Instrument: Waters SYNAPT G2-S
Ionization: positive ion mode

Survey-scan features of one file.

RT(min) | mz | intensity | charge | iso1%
7.11 | 267.435 | 7.6e2 | - | -
7.11 | 185.056 | 7.5e2 | - | -
7.11 | 174.076 | 6.9e2 | - | -
7.11 | 267.672 | 6.2e2 | - | -
7.11 | 305.090 | 6.1e2 | - | -
7.11 | 267.550 | 5.7e2 | - | -
7.11 | 298.112 | 5.1e2 | - | -
7.11 | 267.514 | 4.9e2 | - | -
7.11 | 164.107 | 4.5e2 | - | -
7.11 | 136.076 | 4.0e2 | - | -
7.12 | 179.118 | 1.0e3 | - | -
7.12 | 336.107 | 9.1e2 | - | -
7.12 | 160.075 | 7.3e2 | - | -
7.12 | 128.107 | 5.9e2 | - | -
7.12 | 267.725 | 5.7e2 | - | -
7.12 | 267.560 | 5.2e2 | - | -
7.12 | 267.484 | 4.5e2 | - | -
7.12 | 205.134 | 4.3e2 | - | -
7.14 | 626.313 | 9.3e2 | 1 | 57
7.14 | 279.092 | 4.6e2 | - | -
7.14 | 282.143 | 4.5e2 | - | -
7.16 | 304.150 | 7.3e2 | - | -
7.16 | 256.118 | 6.9e2 | - | -
7.16 | 112.040 | 3.8e2 | - | -
7.18 | 327.155 | 8.8e2 | - | -
7.18 | 276.118 | 6.9e2 | - | -
7.18 | 317.177 | 6.4e2 | - | -
7.18 | 758.220 | 6.1e2 | - | -
7.18 | 216.086 | 5.4e2 | - | -
7.18 | 370.148 | 5.0e2 | - | -
7.18 | 485.232 | 3.9e2 | - | -
7.18 | 208.062 | 3.8e2 | - | -
7.19 | 357.165 | 2.2e3 | 1 | 17
7.19 | 275.159 | 1.7e3 | 1 | 22
7.19 | 336.165 | 7.9e2 | - | -
7.19 | 267.162 | 7.3e2 | - | -
7.19 | 256.116 | 7.0e2 | - | -
7.19 | 423.146 | 5.7e2 | - | -
7.19 | 471.206 | 4.7e2 | - | -
7.19 | 232.117 | 4.6e2 | - | -
